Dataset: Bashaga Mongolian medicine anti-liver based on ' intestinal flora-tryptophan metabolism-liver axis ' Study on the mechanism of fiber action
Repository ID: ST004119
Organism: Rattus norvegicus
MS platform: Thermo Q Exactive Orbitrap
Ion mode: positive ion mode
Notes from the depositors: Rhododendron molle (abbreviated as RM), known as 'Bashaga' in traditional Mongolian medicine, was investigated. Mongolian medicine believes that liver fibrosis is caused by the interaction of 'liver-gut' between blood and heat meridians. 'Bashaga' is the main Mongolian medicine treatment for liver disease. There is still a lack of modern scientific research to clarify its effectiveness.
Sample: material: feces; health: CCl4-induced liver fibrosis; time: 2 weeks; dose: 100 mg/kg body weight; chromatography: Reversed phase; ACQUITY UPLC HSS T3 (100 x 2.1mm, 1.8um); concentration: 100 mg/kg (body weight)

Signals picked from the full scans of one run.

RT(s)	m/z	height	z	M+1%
143	224.139	3.9e5	-	-
143	208.118	2.6e5	-	-
143	174.076	2.6e5	-	-
143	116.966	2.0e5	-	-
143	148.097	2.0e5	-	-
145	162.076	1.2e6	-	-
145	184.061	5.4e5	-	-
145	166.050	2.9e5	-	-
145	303.884	2.4e5	-	-
147	118.943	2.4e6	-	-
147	162.969	1.2e6	-	-
147	135.946	9.5e5	-	-
147	136.953	8.7e5	-	-
147	158.972	7.6e5	-	-
147	141.953	6.6e5	-	-
147	119.951	3.9e5	-	-
147	116.952	3.9e5	-	-
147	346.878	3.8e5	-	-
147	163.940	3.6e5	-	-
147	187.964	3.3e5	-	-
147	364.888	2.9e5	-	-
147	159.962	2.8e5	-	-
147	115.980	2.8e5	-	-
147	279.016	2.7e5	-	-
147	275.889	2.3e5	-	-
147	153.956	2.2e5	-	-
147	113.960	2.1e5	-	-
149	169.990	2.5e6	-	-
149	217.155	2.1e6	-	-
149	220.118	2.1e6	1	7
149	241.975	1.7e6	-	-
149	154.086	1.0e6	-	-
149	144.102	8.8e5	-	-
149	173.092	8.6e5	-	-
149	233.113	6.0e5	-	-
149	218.139	5.9e5	-	-
149	246.108	5.7e5	-	-
149	320.145	5.6e5	-	-
149	186.113	5.6e5	-	-
149	201.123	5.4e5	-	-
149	159.113	5.1e5	-	-
149	259.985	4.7e5	-	-
149	308.127	4.6e5	-	-
149	246.145	4.1e5	-	-
149	162.112	4.0e5	-	-
149	305.134	4.0e5	-	-
149	239.139	3.9e5	-	-
149	204.044	3.6e5	-	-
149	191.000	3.5e5	-	-
149	234.134	3.5e5	-	-
149	301.150	2.7e5	-	-
149	232.118	2.6e5	-	-
149	185.949	2.6e5	-	-
149	282.978	2.4e5	-	-
149	247.129	2.4e5	-	-
149	147.113	2.3e5	-	-
149	233.149	2.2e5	-	-
149	128.107	2.0e5	-	-
149	203.995	2.0e5	-	-
149	273.145	2.0e5	-	-
149	276.144	1.9e5	-	-
151	290.134	2.5e6	1	14
151	130.086	2.0e6	-	-
151	146.118	1.9e6	-	-
151	189.123	1.8e6	-	-
151	211.108	1.8e6	1	13
151	264.144	1.3e6	-	-
151	188.092	1.2e6	-	-
151	137.059	1.2e6	-	-
151	246.134	1.1e6	-	-
151	217.130	1.1e6	-	-
151	219.134	1.0e6	-	-
151	204.123	9.1e5	-	-
151	206.102	8.1e5	-	-
151	146.154	8.0e5	-	-
151	115.051	7.8e5	-	-
151	174.113	7.6e5	-	-
151	112.051	7.1e5	-	-
151	152.071	6.8e5	-	-
151	230.113	6.6e5	-	-
151	312.975	6.5e5	-	-
151	258.108	6.1e5	-	-
151	245.077	6.0e5	-	-
151	158.118	5.9e5	-	-
151	307.150	5.5e5	-	-
151	154.050	5.4e5	-	-
151	216.207	5.4e5	-	-
151	260.160	5.3e5	-	-
151	203.103	5.2e5	-	-
151	288.144	5.0e5	-	-
151	345.001	4.9e5	-	-
151	266.160	4.7e5	-	-
151	160.097	4.6e5	-	-
151	222.087	4.3e5	-	-
151	204.077	4.0e5	-	-
151	210.076	4.0e5	-	-
151	314.069	3.8e5	-	-
151	276.155	3.8e5	-	-
151	280.139	3.7e5	-	-
151	353.207	3.5e5	-	-
